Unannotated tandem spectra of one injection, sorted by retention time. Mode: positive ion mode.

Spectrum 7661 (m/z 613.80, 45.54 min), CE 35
# m/z	Intensität
572.90	100
595.13	18
613.94	5

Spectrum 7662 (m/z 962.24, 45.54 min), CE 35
# m/z	Intensität
665.25	28
829.35	26
886.69	37
962.35	100

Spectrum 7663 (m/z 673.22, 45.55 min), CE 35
# m/z	Intensität
221.35	81
485.24	41
535.06	66
564.42	86
637.26	100
655.10	77

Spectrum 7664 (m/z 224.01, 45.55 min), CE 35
# m/z	Intensität
165.37	4
167.81	2
177.97	7
182.94	100
193.28	5
200.90	11
204.24	3
205.87	5
207.15	47

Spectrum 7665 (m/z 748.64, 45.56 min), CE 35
# m/z	Intensität
604.25	100
614.43	27
740.37	84
748.80	32

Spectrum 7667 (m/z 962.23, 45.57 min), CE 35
# m/z	Intensität
269.16	100
725.02	81

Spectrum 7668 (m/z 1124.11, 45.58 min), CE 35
# m/z	Intensität
667.05	72
811.81	31
852.79	21
880.09	53
1081.45	93
1124.05	100

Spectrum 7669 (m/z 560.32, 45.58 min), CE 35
# m/z	Intensität
345.24	9
402.10	55
421.05	18
432.85	9
451.56	21
471.89	33
499.73	12
506.00	10
513.89	10
516.28	13
519.00	9
524.54	19
541.76	21
542.90	100

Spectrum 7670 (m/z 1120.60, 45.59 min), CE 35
# m/z	Intensität
450.31	22
894.35	24
994.22	22
1102.12	100

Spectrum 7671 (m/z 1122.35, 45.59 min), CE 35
# m/z	Intensität
504.99	20
730.66	69
778.45	15
822.51	16
878.14	56
879.05	12
890.14	93
891.50	82
990.12	100
1078.47	24
1104.77	33
1122.12	80

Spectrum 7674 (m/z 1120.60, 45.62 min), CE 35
# m/z	Intensität
350.83	29
950.69	36
1103.04	100

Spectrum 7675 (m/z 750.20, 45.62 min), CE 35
# m/z	Intensität
455.49	53
648.18	97
655.05	52
693.48	100
704.04	21
722.01	23

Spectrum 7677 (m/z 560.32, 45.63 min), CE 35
# m/z	Intensität
287.76	100
386.35	61
456.06	25
531.76	79

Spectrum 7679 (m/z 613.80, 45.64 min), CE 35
# m/z	Intensität
204.84	28
309.09	49
385.22	29
455.59	100
544.34	39
553.92	47
566.81	49
568.66	40
571.96	31
573.05	45
578.23	41
595.07	31
596.21	57
613.68	44

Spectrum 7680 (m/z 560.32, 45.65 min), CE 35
# m/z	Intensität
336.32	27
367.03	37
435.83	50
482.14	13
519.08	7
522.37	15
524.04	20
525.27	9
534.09	17
542.56	100
543.69	11

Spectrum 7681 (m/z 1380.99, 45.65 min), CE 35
# m/z	Intensität
537.58	100

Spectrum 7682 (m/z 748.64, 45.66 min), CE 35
# m/z	Intensität
438.84	100
453.67	14
616.41	20
738.00	14
748.76	76

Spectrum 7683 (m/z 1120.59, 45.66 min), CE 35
# m/z	Intensität
366.22	9
646.33	11
1102.22	100

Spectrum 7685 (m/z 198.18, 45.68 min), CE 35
# m/z	Intensität
69.12	46
81.06	28
83.01	100
95.07	77
96.17	22
97.01	73
107.09	58
110.89	73
121.20	34
128.00	41
156.98	59
163.05	34
170.12	24
180.12	23

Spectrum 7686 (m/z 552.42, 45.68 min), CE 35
# m/z	Intensität
176.95	19
205.05	68
313.02	80
372.48	26
434.18	43
435.87	27
505.51	90
515.99	42
517.17	27
530.63	14
534.34	100
535.10	29

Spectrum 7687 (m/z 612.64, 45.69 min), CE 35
# m/z	Intensität
191.15	11
281.43	21
297.07	15
357.27	48
403.92	23
468.52	93
559.17	92
566.18	20
566.96	100
581.45	26
590.81	71
595.03	18
596.97	24
597.77	34

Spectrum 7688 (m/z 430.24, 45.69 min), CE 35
# m/z	Intensität
158.99	14
202.96	5
216.22	100
217.35	3
242.24	3
295.28	3
298.25	5
306.79	3
323.11	3
365.26	3
402.08	4
411.30	11
412.61	15
413.34	6

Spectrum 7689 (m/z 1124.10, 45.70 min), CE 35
# m/z	Intensität
336.60	64
472.02	20
657.12	78
1123.94	100

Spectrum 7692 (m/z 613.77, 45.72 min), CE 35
# m/z	Intensität
165.14	23
177.01	10
327.36	75
355.28	11
516.77	15
537.96	59
550.94	25
567.95	100
576.81	8
596.04	47
605.14	51
610.90	30

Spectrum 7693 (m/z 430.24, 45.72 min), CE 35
# m/z	Intensität
158.93	3
197.05	3
216.18	100
229.22	3
249.26	2
298.25	4
327.48	6
351.14	2
369.48	4
372.44	4
385.25	2
412.37	13
413.15	4

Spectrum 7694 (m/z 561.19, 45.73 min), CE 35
# m/z	Intensität
167.65	48
327.09	25
371.30	100
444.63	46
450.53	36
487.51	61
501.48	58
507.96	44
515.33	81
519.80	55
525.18	51

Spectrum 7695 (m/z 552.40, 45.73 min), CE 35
# m/z	Intensität
143.94	15
255.93	18
340.28	49
430.71	37
455.99	33
463.75	37
517.00	96
520.17	24
523.79	12
528.30	16
530.69	51
533.02	14
534.10	100
535.42	55

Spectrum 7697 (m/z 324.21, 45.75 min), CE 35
# m/z	Intensität
268.20	100

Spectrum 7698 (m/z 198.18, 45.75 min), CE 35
# m/z	Intensität
68.96	55
80.96	52
83.08	100
85.73	32
93.04	88
96.96	28
99.87	23
107.08	65
111.13	29
112.02	26
121.05	64
136.87	40
163.08	22
179.74	49

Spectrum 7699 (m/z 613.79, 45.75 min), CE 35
# m/z	Intensität
324.79	66
413.27	76
521.15	71
595.00	100
596.34	29
613.52	32

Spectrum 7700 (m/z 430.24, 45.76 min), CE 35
# m/z	Intensität
158.98	12
182.99	2
201.04	2
216.11	100
231.15	2
242.12	2
298.27	6
387.27	2
393.25	2
411.38	7
412.42	7
413.41	5

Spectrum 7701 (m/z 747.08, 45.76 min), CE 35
# m/z	Intensität
549.32	9
627.12	23
677.53	48
689.44	23
705.78	34
716.32	34
728.27	100
728.92	27

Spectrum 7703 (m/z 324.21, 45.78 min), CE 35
# m/z	Intensität
212.14	3
268.14	100

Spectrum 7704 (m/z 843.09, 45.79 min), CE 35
# m/z	Intensität
643.87	15
771.78	38
797.16	100
825.38	18

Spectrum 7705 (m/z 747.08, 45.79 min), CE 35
# m/z	Intensität
633.42	12
700.89	44
715.79	100

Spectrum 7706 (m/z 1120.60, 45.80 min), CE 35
# m/z	Intensität
1013.95	54
1078.95	16
1087.23	100
1088.73	65

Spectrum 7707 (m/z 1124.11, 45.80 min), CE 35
# m/z	Intensität
992.33	100
1073.73	59
1090.11	23

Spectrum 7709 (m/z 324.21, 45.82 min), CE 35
# m/z	Intensität
212.10	3
268.15	100

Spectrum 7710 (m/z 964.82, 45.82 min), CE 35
# m/z	Intensität
793.39	32
898.62	27
964.46	100

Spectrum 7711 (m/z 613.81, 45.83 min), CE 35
# m/z	Intensität
239.23	15
369.91	24
372.64	65
413.40	17
420.28	38
443.17	18
481.31	26
538.62	25
541.23	24
542.97	15
556.05	19
567.79	44
595.29	86
596.15	100

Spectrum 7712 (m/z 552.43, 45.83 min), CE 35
# m/z	Intensität
255.50	100
492.32	41
534.82	87

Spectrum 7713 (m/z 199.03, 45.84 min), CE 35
# m/z	Intensität
68.97	10
83.04	34
94.88	18
99.79	9
107.06	26
108.81	13
121.12	16
123.10	15
124.01	10
135.10	17
139.06	12
158.01	100
181.08	68
182.72	13

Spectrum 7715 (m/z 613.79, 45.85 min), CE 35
# m/z	Intensität
396.95	75
438.05	28
447.29	100
473.43	39
559.11	53
573.82	86

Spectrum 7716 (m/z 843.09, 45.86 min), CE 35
# m/z	Intensität
628.35	13
801.86	100
815.31	20

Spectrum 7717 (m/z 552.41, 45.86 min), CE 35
# m/z	Intensität
436.22	88
467.27	100
498.13	73
504.52	42
510.93	71

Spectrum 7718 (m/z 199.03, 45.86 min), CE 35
# m/z	Intensität
70.92	14
87.10	10
99.13	14
100.11	21
106.92	19
110.87	14
113.99	12
126.01	21
137.23	21
139.07	11
141.05	12
157.97	100
181.11	73
184.01	12

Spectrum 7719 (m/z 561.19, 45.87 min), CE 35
# m/z	Intensität
329.09	7
341.32	32
371.23	6
433.12	15
483.42	6
502.89	16
514.58	9
517.10	55
537.78	11
540.30	30
542.85	100
544.21	40

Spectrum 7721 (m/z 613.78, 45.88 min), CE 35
# m/z	Intensität
411.30	5
512.73	12
556.11	37
564.84	100
567.40	37
568.19	23
595.83	27

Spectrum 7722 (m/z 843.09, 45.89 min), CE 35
# m/z	Intensität
305.61	100
801.54	52
814.95	48
834.76	14

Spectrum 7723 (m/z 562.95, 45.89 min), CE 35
# m/z	Intensität
402.31	100
472.17	37
480.64	28
520.92	56
526.14	52
543.35	30
544.20	34
545.23	26

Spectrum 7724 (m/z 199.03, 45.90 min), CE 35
# m/z	Intensität
68.98	18
83.00	25
84.71	10
89.04	14
95.06	19
107.01	20
111.11	18
120.93	14
124.85	12
139.21	13
142.07	24
157.88	100
163.23	43
181.16	66

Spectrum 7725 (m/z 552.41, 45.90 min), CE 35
# m/z	Intensität
221.23	18
256.83	12
306.85	4
447.37	11
489.92	7
491.33	18
505.56	19
514.00	32
515.46	18
535.18	100

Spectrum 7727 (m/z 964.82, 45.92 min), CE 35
# m/z	Intensität
906.87	97
920.61	100

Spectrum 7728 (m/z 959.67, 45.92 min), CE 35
# m/z	Intensität
316.43	100
941.81	65

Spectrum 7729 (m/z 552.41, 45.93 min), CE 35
# m/z	Intensität
227.92	55
488.12	100

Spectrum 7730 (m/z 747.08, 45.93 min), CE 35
# m/z	Intensität
480.09	33
675.14	100

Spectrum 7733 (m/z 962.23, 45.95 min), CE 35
# m/z	Intensität
690.97	26
778.26	45
874.28	100

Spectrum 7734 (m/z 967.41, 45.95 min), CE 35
# m/z	Intensität
834.39	46
948.80	100

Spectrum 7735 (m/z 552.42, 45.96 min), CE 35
# m/z	Intensität
312.96	20
332.13	10
339.16	11
471.01	6
479.20	11
485.10	12
495.90	10
506.74	24
516.06	9
535.48	100

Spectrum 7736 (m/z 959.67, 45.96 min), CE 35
# m/z	Intensität
605.49	53
937.82	100
939.82	98

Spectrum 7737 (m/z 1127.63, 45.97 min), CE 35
# m/z	Intensität
928.64	100

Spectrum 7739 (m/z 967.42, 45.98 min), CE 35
# m/z	Intensität
414.16	58
529.76	53
861.88	100
917.80	100
949.01	79

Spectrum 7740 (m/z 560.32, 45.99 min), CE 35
# m/z	Intensität
281.44	7
309.20	13
328.30	20
367.18	5
396.28	5
455.82	5
497.66	17
503.18	10
524.76	10
527.35	11
542.23	100
556.87	20

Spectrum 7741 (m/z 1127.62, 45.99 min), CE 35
# m/z	Intensität
1011.80	62
1068.85	100
1109.10	39

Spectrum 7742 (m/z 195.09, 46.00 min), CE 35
# m/z	Intensität
88.97	10
112.87	7
133.05	14
134.89	5
135.99	4
136.91	3
137.98	100
149.14	5
150.54	2
151.25	4
153.38	14
154.01	17
166.99	4
177.02	33

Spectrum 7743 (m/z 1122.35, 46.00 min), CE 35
# m/z	Intensität
666.27	19
674.28	9
753.80	12
777.94	20
779.03	6
857.42	9
878.06	3
889.85	4
990.05	100
991.32	20
1122.25	49

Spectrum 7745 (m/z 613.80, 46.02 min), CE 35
# m/z	Intensität
374.30	17
497.09	30
554.13	15
595.30	100

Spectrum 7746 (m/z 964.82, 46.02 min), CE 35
# m/z	Intensität
290.82	38
617.37	49
805.10	20
893.36	67
927.80	17
928.70	100

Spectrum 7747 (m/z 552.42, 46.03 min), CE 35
# m/z	Intensität
199.51	67
222.22	25
283.39	49
312.99	14
347.44	39
420.24	25
505.79	18
506.89	23
516.06	43
523.67	24
532.47	100
534.00	45
535.10	92
552.47	64

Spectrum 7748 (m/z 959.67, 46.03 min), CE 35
# m/z	Intensität
272.15	100
913.47	78

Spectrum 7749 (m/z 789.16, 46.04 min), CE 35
# m/z	Intensität
770.76	100

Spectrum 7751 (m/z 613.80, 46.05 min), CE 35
# m/z	Intensität
415.23	66
556.39	66
596.12	100
604.93	59

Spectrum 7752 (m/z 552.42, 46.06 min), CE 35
# m/z	Intensität
255.03	51
347.53	43
505.68	69
533.70	57
535.21	100
549.15	67

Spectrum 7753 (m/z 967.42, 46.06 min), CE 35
# m/z	Intensität
652.54	42
823.13	32
873.37	36
897.32	67
902.85	100
965.50	11

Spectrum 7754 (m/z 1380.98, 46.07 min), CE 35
# m/z	Intensität
1235.00	100
1345.05	64

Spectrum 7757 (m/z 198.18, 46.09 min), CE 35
# m/z	Intensität
69.02	82
81.21	30
82.84	100
93.11	43
94.89	78
105.04	34
107.01	27
121.16	75
125.12	65
135.12	35
156.64	70
163.07	37
180.11	25
181.20	30

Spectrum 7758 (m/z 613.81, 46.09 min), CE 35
# m/z	Intensität
176.98	30
220.67	64
319.14	100
397.29	88
455.26	82
573.05	100
595.27	30
596.42	42

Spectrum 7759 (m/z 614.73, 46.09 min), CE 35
# m/z	Intensität
303.17	22
309.29	42
438.97	31
495.25	43
531.58	43
539.15	48
568.45	50
579.70	46
585.23	35
595.91	47
597.24	100
598.30	27
605.58	93
614.80	37

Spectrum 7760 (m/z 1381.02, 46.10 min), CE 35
# m/z	Intensität
1021.64	100
1254.39	32

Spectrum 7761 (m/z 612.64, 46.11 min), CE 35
# m/z	Intensität
354.93	71
595.30	100

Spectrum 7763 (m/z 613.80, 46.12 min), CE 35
# m/z	Intensität
594.95	100

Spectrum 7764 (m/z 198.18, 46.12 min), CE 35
# m/z	Intensität
80.99	20
83.02	61
92.96	49
96.32	20
96.97	63
100.01	38
107.02	76
110.99	27
121.01	44
128.14	35
156.26	34
157.00	62
163.09	44
180.19	100

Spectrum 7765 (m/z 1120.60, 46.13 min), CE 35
# m/z	Intensität
766.15	42
890.38	86
1103.99	100

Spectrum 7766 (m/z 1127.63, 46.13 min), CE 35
# m/z	Intensität
812.62	44
821.37	100

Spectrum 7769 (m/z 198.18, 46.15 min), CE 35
# m/z	Intensität
69.00	42
81.02	21
82.91	50
85.94	39
94.86	32
96.86	100
99.90	33
107.03	40
111.14	17
114.06	22
120.93	44
156.07	46
156.94	21
163.26	18

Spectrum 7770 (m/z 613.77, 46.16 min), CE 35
# m/z	Intensität
309.16	67
462.12	17
484.04	84
524.27	63
567.42	20
568.81	38
594.77	100

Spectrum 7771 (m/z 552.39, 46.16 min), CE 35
# m/z	Intensität
327.42	87
340.96	11
429.48	29
448.48	30
454.37	43
471.47	22
506.82	18
520.39	68
529.27	31
534.20	100
535.32	67
537.38	82
543.33	78

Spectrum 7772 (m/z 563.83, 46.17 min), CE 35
# m/z	Intensität
291.17	35
294.61	73
313.15	16
371.14	20
379.40	100
503.28	22
518.07	50
546.45	34
547.40	42
552.72	60

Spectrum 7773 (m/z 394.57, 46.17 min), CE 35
# m/z	Intensität
131.17	13
168.74	21
219.89	15
254.23	20
281.11	45
323.10	12
335.48	13
349.42	13
358.57	21
359.19	31
376.27	100
377.16	77
385.08	26
394.45	30

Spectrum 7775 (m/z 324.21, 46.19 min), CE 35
# m/z	Intensität
268.13	100

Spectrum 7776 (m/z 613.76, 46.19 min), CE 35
# m/z	Intensität
309.30	23
357.89	64
369.01	36
439.41	82
469.09	54
517.03	20
531.08	45
567.04	100
568.69	17
578.14	20
590.47	91
595.06	97
596.22	63
599.23	68

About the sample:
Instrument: LTQ-FT (Thermo Fisher Scientific)
This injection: a blank or control run
Project: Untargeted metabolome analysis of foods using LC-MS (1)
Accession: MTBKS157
